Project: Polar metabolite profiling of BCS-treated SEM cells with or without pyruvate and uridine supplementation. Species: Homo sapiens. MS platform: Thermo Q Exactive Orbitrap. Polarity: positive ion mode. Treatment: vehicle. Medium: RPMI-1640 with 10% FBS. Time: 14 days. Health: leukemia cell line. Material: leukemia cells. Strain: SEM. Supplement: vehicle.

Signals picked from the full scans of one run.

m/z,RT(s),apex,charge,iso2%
132.106,367,1.6e5,-,-
141.123,367,1.5e5,-,-
139.123,367,1.4e5,-,-
214.180,367,9.7e4,-,-
139.075,367,9.4e4,-,-
209.153,367,8.5e4,-,-
400.240,367,7.2e4,-,-
132.110,367,6.0e4,-,-
276.194,367,5.7e4,-,-
432.053,367,4.6e4,-,-
194.084,369,1.7e5,-,-
370.231,369,1.5e5,-,-
134.108,369,9.4e4,-,-
512.103,369,7.8e4,-,-
319.080,369,7.5e4,-,-
459.068,369,7.2e4,-,-
758.210,369,6.8e4,-,-
139.162,369,6.4e4,-,-
327.076,369,5.9e4,-,-
304.149,369,5.8e4,-,-
186.148,369,5.8e4,-,-
252.996,369,5.8e4,-,-
230.174,369,5.7e4,-,-
208.169,369,5.7e4,-,-
339.137,369,5.4e4,-,-
207.123,369,5.2e4,-,-
336.324,369,5.0e4,-,-
230.138,369,4.9e4,-,-
267.195,369,4.9e4,-,-
272.185,369,4.6e4,-,-
323.143,370,1.9e5,-,-
144.138,370,1.5e5,-,-
330.160,370,1.5e5,-,-
157.169,370,1.4e5,-,-
338.087,370,1.3e5,-,-
90.066,370,1.3e5,-,-
155.054,370,9.1e4,-,-
228.122,370,6.7e4,-,-
302.066,370,5.8e4,-,-
353.165,370,5.7e4,-,-
94.065,370,5.5e4,-,-
300.063,370,5.3e4,-,-
160.060,370,5.0e4,-,-
852.877,370,4.7e4,-,-
445.174,370,4.7e4,-,-
292.072,370,4.3e4,-,-
90.055,372,3.0e5,-,-
516.036,372,2.2e5,-,-
196.060,372,1.0e5,-,-
212.164,372,7.1e4,-,-
152.070,372,5.9e4,-,-
295.056,372,5.8e4,-,-
838.900,372,5.2e4,-,-
98.984,372,4.8e4,-,-
368.261,372,4.4e4,-,-
296.130,373,2.7e5,-,-
185.128,373,1.1e5,-,-
185.164,373,1.0e5,-,-
319.092,373,6.5e4,-,-
195.137,373,5.2e4,-,-
145.985,373,4.2e4,-,-
213.086,373,4.1e4,-,-
337.103,375,8.3e4,-,-
164.091,375,6.0e4,-,-
203.081,375,5.5e4,-,-
174.112,375,5.1e4,-,-
131.045,375,4.8e4,-,-
121.068,376,3.2e5,-,-
72.044,376,1.8e5,-,-
144.101,376,4.8e4,-,-
113.071,376,4.7e4,-,-
383.215,376,4.6e4,-,-
162.112,376,4.2e4,-,-
213.123,378,8.9e4,-,-
342.058,378,7.7e4,-,-
281.139,378,5.7e4,-,-
782.951,378,5.3e4,-,-
185.117,378,5.2e4,-,-
120.061,378,5.0e4,-,-
101.115,378,4.9e4,-,-
138.076,379,4.0e5,-,-
84.044,379,2.9e5,-,-
221.091,379,9.6e4,-,-
274.273,379,8.1e4,-,-
204.105,379,7.0e4,-,-
154.072,379,6.3e4,-,-
151.056,379,6.2e4,-,-
438.076,379,5.1e4,-,-
311.107,379,5.0e4,-,-
169.122,379,4.8e4,-,-
432.277,379,4.2e4,-,-
83.060,380,2.0e5,-,-
138.054,380,1.2e5,-,-
130.065,380,5.3e4,-,-
203.062,380,5.1e4,-,-
805.938,380,4.5e4,-,-
175.148,380,4.4e4,-,-
143.081,382,2.4e5,-,-
156.066,382,1.8e5,-,-
156.065,382,1.8e5,-,-
216.086,382,9.2e4,-,-
156.062,382,8.2e4,-,-
170.060,382,7.9e4,-,-
150.051,382,6.6e4,-,-
681.474,382,5.7e4,-,-
438.376,382,4.9e4,-,-
227.078,382,4.8e4,-,-
137.096,382,4.6e4,-,-
482.403,382,4.4e4,-,-
253.154,382,4.4e4,-,-
160.017,383,3.5e5,-,-
157.071,383,2.7e5,-,-
146.060,383,2.3e5,-,-
159.091,383,1.7e5,-,-
108.060,383,7.8e4,-,-
77.027,383,5.8e4,-,-
237.195,383,5.5e4,-,-
283.189,383,5.2e4,-,-
165.113,383,4.7e4,-,-
137.045,385,4.6e5,-,-
119.081,385,3.7e5,-,-
155.075,385,2.5e5,-,-
144.080,385,1.5e5,-,-
118.065,385,1.2e5,-,-
132.080,385,1.0e5,-,-
111.059,385,7.7e4,-,-
157.064,385,7.1e4,-,-
253.179,385,6.3e4,-,-
283.174,385,4.6e4,-,-
388.252,385,4.0e4,-,-
134.031,385,3.9e4,-,-
256.226,385,3.8e4,-,-
804.936,386,1.2e5,-,-
157.078,386,1.0e5,-,-
820.909,386,4.7e4,-,-
806.933,386,4.4e4,-,-
648.456,386,3.9e4,-,-
234.148,386,3.8e4,-,-
156.066,388,1.9e5,-,-
207.158,388,5.2e4,-,-
247.092,389,3.8e5,-,-
222.096,389,3.2e5,-,-
410.071,389,2.8e5,-,-
293.097,389,2.6e5,-,-
275.086,389,2.5e5,-,-
166.070,389,2.4e5,-,-
257.076,389,2.3e5,-,-
415.007,389,2.0e5,-,-
107.065,389,1.9e5,-,-
278.085,389,1.8e5,-,-
428.081,389,1.6e5,-,-
221.112,389,1.3e5,-,-
415.999,389,1.3e5,-,-
201.086,389,1.3e5,-,-
276.070,389,1.0e5,-,-
172.067,389,9.5e4,-,-
186.076,389,9.1e4,-,-
217.081,389,9.0e4,-,-
241.059,389,6.0e4,-,-
216.122,389,5.3e4,-,-
145.985,389,3.9e4,-,-
128.034,389,3.8e4,-,-
419.962,391,2.5e5,-,-
204.086,391,1.6e5,-,-
837.905,391,8.3e4,-,-
339.034,391,5.5e4,-,-
184.108,391,5.2e4,-,-
124.023,392,6.6e4,-,-
200.037,392,4.5e4,-,-
344.205,392,4.2e4,-,-
212.149,392,4.0e4,-,-
213.148,392,3.8e4,-,-
178.122,394,4.1e5,1,-
141.065,394,2.0e5,-,-
118.122,394,1.9e5,-,-
391.001,394,7.9e4,-,-
159.076,395,1.4e5,-,-
221.138,395,4.8e4,-,-
533.441,395,4.1e4,-,-
396.964,395,4.0e4,-,-
759.211,395,3.9e4,-,-
170.117,397,9.9e4,-,-
684.194,397,4.8e4,-,-
245.193,397,4.6e4,-,-
166.070,398,2.7e5,-,-
232.081,398,1.4e5,-,-
214.070,398,1.2e5,-,-
201.087,398,1.0e5,-,-
282.119,398,8.0e4,-,-
218.174,398,4.3e4,-,-
90.091,400,3.3e5,-,-
189.993,400,4.4e4,-,-
375.005,401,1.2e5,-,-
388.985,401,9.6e4,-,-
772.962,401,7.9e4,-,-
234.076,403,4.6e5,-,-
203.175,403,1.2e5,-,-
150.112,403,5.7e4,-,-
219.174,403,4.0e4,-,-
165.087,404,2.3e5,-,-
146.044,404,1.1e5,-,-
202.016,404,6.9e4,-,-
340.028,404,4.6e4,-,-
315.121,404,4.2e4,-,-
124.024,406,9.3e4,-,-
204.134,406,7.8e4,-,-
372.990,406,7.6e4,-,-
304.050,407,2.3e5,1,-
173.164,407,1.7e5,-,-
408.969,407,1.1e5,-,-
153.053,407,8.1e4,-,-
205.104,409,3.3e5,-,-
359.011,409,2.7e5,1,-
214.032,409,2.6e5,-,-
145.072,409,1.4e5,-,-
133.072,409,1.4e5,-,-
190.012,409,8.1e4,-,-
126.091,409,3.9e4,-,-
232.042,410,4.3e5,-,-
227.086,410,1.5e5,-,-
182.027,410,1.4e5,-,-
134.081,410,1.3e5,-,-
159.149,410,7.9e4,-,-
230.005,410,5.0e4,-,-
261.120,410,4.5e4,-,-
283.174,410,3.8e4,-,-
165.087,412,2.6e5,-,-
461.356,412,1.3e5,-,-
124.024,412,1.1e5,-,-
722.503,412,7.2e4,-,-
286.248,412,4.8e4,-,-
681.475,412,3.9e4,-,-
278.086,413,1.0e5,-,-
202.118,413,5.1e4,-,-
345.085,415,1.9e5,1,-
300.068,415,1.4e5,-,-
148.096,417,2.7e5,-,-
397.142,418,1.0e5,-,-
120.070,418,5.0e4,-,-
174.112,418,3.8e4,-,-
214.143,420,3.6e5,1,-
130.086,420,1.8e5,-,-
358.195,420,6.1e4,-,-
380.992,420,5.1e4,-,-
203.138,421,5.1e5,1,-
174.997,421,9.2e4,-,-
224.039,421,8.7e4,-,-
374.985,421,6.1e4,-,-
112.099,421,5.0e4,-,-
120.061,423,7.3e4,-,-
445.380,423,5.5e4,-,-
166.122,423,5.3e4,-,-
302.242,423,4.4e4,-,-
249.118,423,4.3e4,-,-
103.039,424,1.6e5,-,-
157.133,424,8.5e4,-,-
85.028,424,6.1e4,-,-
121.062,424,3.9e4,-,-
418.959,426,3.9e5,-,-
165.087,426,3.3e5,-,-
249.107,426,2.5e5,-,-
293.097,426,2.3e5,-,-
166.071,426,1.8e5,-,-
814.927,426,1.8e5,-,-
434.932,426,1.7e5,-,-
440.940,426,1.3e5,-,-
176.139,426,1.3e5,-,-
270.147,426,9.5e4,-,-
321.091,426,9.0e4,-,-
183.061,426,8.0e4,-,-
142.035,426,7.3e4,-,-
120.070,426,7.2e4,-,-
311.107,426,7.1e4,-,-
327.101,426,4.8e4,-,-
181.028,427,3.2e5,-,-
367.091,427,1.6e5,-,-
162.008,427,7.5e4,-,-
444.377,429,1.9e5,-,-
140.002,429,1.8e5,-,-
124.024,429,1.7e5,-,-
721.500,429,1.5e5,-,-
241.079,429,1.5e5,-,-
206.077,429,1.4e5,-,-
166.051,429,9.5e4,-,-
132.095,429,9.4e4,-,-
184.144,429,5.7e4,-,-
204.043,430,1.3e5,-,-
806.933,430,9.8e4,-,-
222.054,430,8.7e4,-,-
177.087,430,8.6e4,-,-
210.100,430,6.2e4,-,-
253.128,430,5.3e4,-,-
462.360,430,3.9e4,-,-
152.107,430,3.9e4,-,-
219.097,432,4.5e5,-,-
123.096,432,2.5e5,-,-
101.107,432,2.3e5,-,-
245.076,432,1.9e5,-,-
413.139,432,1.7e5,-,-
410.966,432,1.3e5,-,-
280.089,432,1.1e5,-,-
433.136,432,1.0e5,-,-
201.086,432,9.4e4,-,-
792.930,432,9.1e4,-,-
299.083,432,7.9e4,-,-
258.096,432,7.7e4,-,-
457.302,432,7.6e4,-,-
267.108,432,7.4e4,-,-
317.046,432,7.2e4,-,-
168.076,432,6.3e4,-,-
188.055,432,5.9e4,-,-
235.080,432,5.1e4,-,-
190.199,432,4.8e4,-,-
196.096,432,4.2e4,-,-
130.049,433,5.6e5,-,-
182.048,433,5.4e5,-,-
189.086,433,4.3e5,-,-
139.050,433,3.8e5,-,-
776.958,433,2.9e5,1,23
754.975,433,2.0e5,-,-
164.091,433,2.0e5,-,-
559.994,433,1.9e5,-,-
158.044,433,1.7e5,-,-
258.107,433,1.7e5,-,-
162.076,433,1.2e5,-,-
172.060,433,1.2e5,-,-
283.079,433,1.1e5,-,-
205.081,433,1.0e5,-,-
486.061,433,1.0e5,-,-
141.065,433,9.9e4,-,-
600.072,433,9.8e4,-,-
228.097,433,9.4e4,-,-
117.091,433,8.6e4,-,-
561.991,433,8.3e4,-,-
213.086,433,8.0e4,-,-
429.998,433,8.0e4,-,-
126.055,433,8.0e4,-,-
601.331,433,6.6e4,-,-
174.076,433,6.3e4,-,-
524.041,433,6.0e4,-,-
76.088,433,5.5e4,-,-
149.070,433,5.4e4,-,-
198.087,433,4.6e4,-,-
114.127,433,4.3e4,-,-
187.096,433,3.9e4,-,-
261.143,435,4.5e5,1,-
346.052,435,4.2e5,-,-
116.064,435,3.7e5,-,-
191.102,435,3.2e5,-,-
542.959,435,2.8e5,-,-
157.060,435,2.7e5,-,-
187.107,435,2.7e5,-,-
256.092,435,2.4e5,-,-
205.118,435,1.7e5,-,-
128.034,435,1.7e5,-,-
558.929,435,1.7e5,-,-
640.030,435,1.6e5,-,-
276.070,435,1.3e5,-,-
348.992,435,1.2e5,-,-
194.047,435,1.2e5,-,-
653.099,435,1.1e5,-,-
244.080,435,1.1e5,-,-
230.113,435,9.6e4,-,-
288.201,435,7.7e4,-,-
271.092,435,6.5e4,-,-
274.079,435,6.2e4,-,-
195.076,435,6.2e4,-,-
124.095,435,5.6e4,-,-
124.063,435,5.4e4,-,-
186.076,435,4.6e4,-,-
358.122,435,4.3e4,-,-
160.133,436,5.6e5,1,-
190.107,436,5.4e5,-,-
124.087,436,4.1e5,-,-
207.062,436,2.9e5,-,-
324.038,436,2.7e5,-,-
320.076,436,2.6e5,-,-
155.010,436,2.6e5,-,-
217.117,436,2.0e5,-,-
130.122,436,1.8e5,-,-
217.081,436,1.7e5,-,-
325.062,436,1.4e5,-,-
167.081,436,1.4e5,-,-
387.101,436,1.2e5,-,-
259.092,436,1.2e5,-,-
127.050,436,1.1e5,-,-
184.060,436,1.0e5,-,-
142.122,436,8.3e4,-,-
288.070,436,7.1e4,-,-
314.145,436,5.9e4,-,-
334.159,436,5.6e4,-,-
188.091,436,5.1e4,-,-
186.112,436,4.9e4,-,-
211.132,436,4.6e4,-,-
175.071,436,4.5e4,-,-
165.065,436,4.4e4,-,-
195.137,436,4.1e4,-,-
117.067,438,4.6e5,-,-
636.035,438,4.0e5,1,-
116.038,438,2.6e5,-,-
